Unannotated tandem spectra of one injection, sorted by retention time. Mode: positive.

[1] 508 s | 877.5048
85.0286 (7)
204.0734 (5)
211.1477 (3)
509.0255 (3)
550.9465 (4)
579.8026 (4)
605.0051 (4)
619.8502 (4)
645.9703 (4)
664.6038 (6)
665.6227 (4)
764.7557 (4)
873.1318 (4)
877.5041 (100)

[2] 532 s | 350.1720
95.0061 (10)
97.0657 (10)
107.0863 (13)
123.1138 (14)
124.1125 (94)
125.1129 (9)
125.1368 (8)
136.0513 (100)
138.0502 (37)
138.0823 (8)
162.0664 (13)
176.9865 (9)
218.1300 (8)
226.9718 (8)

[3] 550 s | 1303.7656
112.1261 (15)
126.0543 (10)
138.0472 (10)
204.0830 (14)
261.0395 (11)
624.1693 (10)
627.0687 (9)
645.0305 (10)
664.6230 (100)
665.6282 (34)
666.6420 (22)
667.6391 (15)
735.4052 (11)
1200.4076 (10)

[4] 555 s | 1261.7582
127.0345 (13)
162.0747 (50)
261.0320 (69)
270.0812 (12)
298.2768 (20)
365.1026 (11)
598.1332 (23)
650.6379 (12)
664.6252 (100)
665.6268 (50)
666.6240 (16)
667.6483 (14)
1243.9481 (15)
1261.7632 (13)

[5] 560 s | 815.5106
121.1016 (7)
138.0542 (8)
145.0464 (10)
393.9474 (8)
400.0165 (11)
402.1031 (8)
446.7998 (8)
464.9906 (7)
474.1766 (9)
524.9200 (7)
533.3448 (8)
737.9792 (7)
812.5789 (7)
815.5143 (100)

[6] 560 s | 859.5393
120.0776 (7)
147.0793 (6)
148.0890 (6)
185.0866 (6)
190.9756 (7)
210.1260 (6)
250.1230 (7)
255.1606 (7)
291.2265 (12)
292.2650 (6)
293.2402 (7)
577.1480 (8)
703.2187 (7)
859.5384 (100)

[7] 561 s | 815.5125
133.0885 (5)
134.0951 (5)
138.0575 (3)
144.0710 (3)
145.0512 (3)
160.1272 (3)
166.0967 (3)
279.9431 (4)
379.0743 (3)
609.1201 (3)
618.7021 (3)
715.8240 (5)
796.5342 (3)
815.5109 (100)

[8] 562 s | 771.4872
134.0882 (5)
163.0718 (6)
170.0927 (4)
213.0849 (7)
289.2443 (9)
428.8239 (5)
451.8365 (4)
496.9187 (5)
540.8699 (5)
592.7190 (5)
653.6235 (5)
680.6201 (7)
768.5248 (5)
771.4875 (100)

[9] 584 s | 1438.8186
91.0424 (13)
145.0489 (11)
162.0743 (42)
261.0415 (23)
437.0653 (16)
598.1409 (26)
599.2042 (13)
678.6376 (100)
679.6422 (61)
680.6393 (23)
760.1658 (14)
1275.7729 (32)
1276.7749 (16)
1438.8357 (18)

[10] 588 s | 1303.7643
126.0638 (8)
133.0521 (9)
138.0569 (11)
162.0780 (9)
204.0866 (13)
245.2278 (9)
322.0224 (8)
459.0460 (8)
664.6244 (100)
665.6266 (46)
666.6337 (25)
667.6426 (9)
681.4868 (10)
924.6843 (9)

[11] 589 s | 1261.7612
122.1016 (9)
162.0760 (37)
163.0800 (19)
261.0377 (19)
338.0887 (9)
459.0887 (11)
598.1305 (22)
599.1335 (11)
622.5870 (9)
664.6198 (100)
664.7337 (11)
665.6264 (71)
666.6317 (14)
1261.7499 (28)

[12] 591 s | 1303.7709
126.0604 (12)
163.0573 (20)
186.0771 (10)
204.0799 (9)
262.8596 (9)
281.2788 (8)
298.2738 (9)
500.8580 (9)
640.1388 (9)
664.6215 (100)
665.6245 (49)
666.6342 (26)
666.6831 (9)
667.6367 (10)

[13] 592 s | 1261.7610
146.0539 (10)
162.0753 (38)
261.0391 (12)
278.2523 (10)
598.1376 (29)
664.6198 (100)
665.6242 (81)
666.6405 (15)
667.6415 (10)
760.2368 (10)
815.2760 (10)
863.4466 (10)
1102.7010 (10)
1261.7526 (21)

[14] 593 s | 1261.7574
73.0590 (17)
111.1137 (14)
144.0664 (13)
162.0741 (37)
204.0915 (17)
261.0392 (18)
598.1429 (23)
664.6202 (100)
665.6237 (42)
666.6348 (13)
668.6443 (16)
720.8124 (10)
1040.0989 (11)
1261.7664 (11)

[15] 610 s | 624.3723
331.9532 (3)
351.9557 (2)
393.9703 (3)
413.9738 (4)
415.9698 (2)
455.9852 (2)
475.9906 (4)
477.9908 (6)
540.0036 (15)
541.0088 (2)
558.0151 (5)
622.0279 (100)

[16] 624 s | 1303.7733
98.0594 (9)
126.0529 (7)
138.0565 (10)
144.0687 (8)
163.0584 (7)
204.0852 (12)
298.2804 (12)
426.3918 (11)
662.1371 (8)
664.4449 (8)
664.6231 (100)
665.6290 (63)
666.6352 (30)
667.6487 (8)

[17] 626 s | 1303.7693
109.0324 (6)
121.1046 (7)
126.0562 (11)
138.0585 (15)
168.0609 (7)
186.0757 (7)
204.0879 (30)
280.2620 (8)
324.1345 (7)
664.6276 (100)
665.6313 (30)
666.6374 (17)
667.6389 (11)
672.6641 (6)

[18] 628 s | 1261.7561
144.0694 (10)
162.0747 (27)
163.0577 (9)
261.0360 (13)
363.1505 (11)
459.0825 (11)
598.1418 (22)
599.1337 (12)
623.6165 (10)
664.6245 (100)
665.6307 (33)
666.6427 (36)
667.6393 (10)
735.7274 (12)

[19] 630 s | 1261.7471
162.0729 (27)
163.0566 (10)
163.0743 (9)
184.0359 (12)
204.0886 (17)
261.0388 (25)
325.1198 (11)
598.1422 (27)
664.3680 (13)
664.6257 (100)
665.6290 (37)
666.6406 (16)
667.6494 (21)
678.6368 (10)

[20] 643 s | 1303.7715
186.0764 (8)
204.0868 (12)
205.0908 (7)
220.0647 (7)
261.0332 (10)
298.2738 (8)
309.0589 (6)
620.1505 (6)
664.6263 (100)
665.6330 (60)
666.6375 (22)
793.9615 (7)
924.6508 (9)
1100.7050 (6)

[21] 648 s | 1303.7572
138.0570 (14)
168.0624 (9)
204.0864 (40)
205.0859 (10)
295.0980 (9)
298.2694 (10)
606.1991 (9)
664.5168 (11)
664.6228 (100)
665.6261 (61)
666.0554 (9)
666.6298 (18)
667.6427 (10)
1167.5076 (11)

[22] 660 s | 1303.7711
138.0595 (8)
162.0820 (9)
204.0869 (14)
298.2718 (11)
325.1140 (9)
421.2238 (8)
503.1299 (11)
646.6304 (10)
647.5586 (9)
664.6314 (100)
665.6290 (37)
666.6379 (32)
667.6487 (9)
1082.9263 (9)

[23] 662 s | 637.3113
147.1179 (8)
163.0182 (4)
239.0481 (8)
337.0270 (40)
338.0329 (5)
393.0899 (37)
394.0930 (4)
469.1212 (8)
525.1851 (46)
526.1899 (14)
581.2494 (100)
582.2522 (33)
583.2512 (6)
637.3116 (34)

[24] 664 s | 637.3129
147.1184 (8)
239.0490 (6)
295.1118 (3)
337.0271 (37)
338.0301 (5)
393.0906 (42)
394.0934 (6)
469.1225 (8)
525.1853 (35)
526.1889 (11)
581.2495 (100)
582.2518 (32)
583.2538 (6)
637.3129 (28)

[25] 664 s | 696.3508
147.1191 (5)
337.0263 (8)
393.0888 (12)
525.1845 (9)
526.1890 (4)
581.2476 (43)
582.2524 (20)
583.2554 (5)
637.3106 (37)
638.3151 (12)
639.3164 (2)
659.2917 (100)
660.3051 (4)
677.3184 (3)

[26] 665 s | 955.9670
127.0426 (10)
204.0859 (10)
337.0294 (16)
525.1824 (13)
581.2474 (74)
582.2528 (25)
637.3134 (100)
638.3185 (31)
678.6415 (13)
679.6451 (10)
692.6608 (13)
693.6673 (14)
922.2732 (10)
953.6186 (9)

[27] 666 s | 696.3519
115.0876 (11)
121.1030 (12)
207.0728 (14)
337.0219 (11)
393.9242 (9)
525.1792 (15)
581.2449 (60)
582.2436 (23)
583.2660 (9)
637.3078 (29)
638.3052 (28)
639.3113 (9)
650.6399 (9)
659.2916 (100)

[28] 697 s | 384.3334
99.0318 (13)
99.0674 (11)
104.0747 (11)
124.0043 (8)
128.0331 (8)
132.0500 (17)
133.9265 (7)
153.0977 (7)
177.9979 (10)
203.0302 (7)
235.1622 (8)
344.3380 (10)
382.3220 (14)
384.3330 (100)

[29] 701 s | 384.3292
99.0611 (7)
109.0327 (9)
115.9675 (10)
128.0304 (10)
130.0496 (7)
132.0458 (7)
135.1206 (9)
147.0060 (7)
147.0903 (9)
148.0904 (11)
165.9423 (8)
202.0362 (7)
368.2814 (7)
384.3315 (100)

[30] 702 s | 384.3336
74.0401 (7)
132.0485 (15)
135.0443 (9)
147.0832 (11)
154.1174 (8)
156.1804 (12)
167.9977 (8)
173.0399 (9)
211.0369 (7)
279.1745 (7)
283.0650 (7)
333.2649 (7)
382.3319 (11)
384.3316 (100)

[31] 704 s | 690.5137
93.0731 (11)
95.0904 (13)
97.1033 (14)
111.0833 (12)
111.1252 (13)
152.1442 (10)
166.1731 (10)
219.2174 (13)
237.2232 (15)
239.2394 (18)
280.2688 (16)
549.4944 (100)
550.4926 (48)
551.5040 (10)

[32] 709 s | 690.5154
81.0689 (8)
109.1113 (8)
121.1037 (9)
123.1184 (14)
135.1232 (8)
187.1532 (10)
280.2673 (9)
311.2608 (17)
314.3017 (9)
549.3392 (8)
549.4910 (100)
550.4997 (40)
551.5071 (20)
552.5034 (9)

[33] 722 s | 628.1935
207.0327 (18)
223.0643 (87)
225.0426 (35)
267.0000 (25)
281.0505 (41)
285.0095 (43)
299.0598 (42)
300.0620 (15)
341.0157 (15)
355.0693 (100)
356.0672 (35)
357.0687 (24)
359.0309 (29)
371.1022 (24)

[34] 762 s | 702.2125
223.0620 (46)
225.0437 (31)
281.0496 (18)
285.0067 (55)
299.0606 (27)
300.0660 (18)
341.0154 (36)
355.0684 (100)
356.0681 (43)
357.0660 (16)
359.0274 (36)
360.0279 (25)
361.0306 (17)
371.1014 (20)

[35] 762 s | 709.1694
109.1024 (12)
164.9358 (11)
173.0933 (11)
186.0510 (12)
186.9036 (10)
190.8952 (10)
290.1041 (10)
341.1007 (16)
355.0817 (11)
387.7605 (10)
447.2081 (13)
600.6995 (14)
707.1680 (100)
709.1698 (75)

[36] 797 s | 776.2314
223.0619 (30)
239.0882 (18)
281.0506 (32)
285.0100 (23)
299.0597 (72)
300.0683 (17)
341.0185 (27)
355.0691 (100)
356.0703 (28)
357.0682 (28)
359.0287 (34)
371.1017 (39)
372.1009 (23)
429.0932 (29)

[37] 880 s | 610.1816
147.0653 (36)
149.0464 (23)
221.0819 (40)
239.0946 (54)
266.9948 (44)
281.0511 (36)
285.0086 (55)
299.0626 (49)
326.9713 (26)
355.0668 (100)
356.0663 (45)
357.0714 (30)
415.0349 (30)
489.0469 (21)

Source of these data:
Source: Solanum tuberosum
Acquired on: maXis Impact
Treatment: raw (unprocessed)
Method: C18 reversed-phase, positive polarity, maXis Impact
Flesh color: Red
Material: potato tuber
Strain: All Red
Study: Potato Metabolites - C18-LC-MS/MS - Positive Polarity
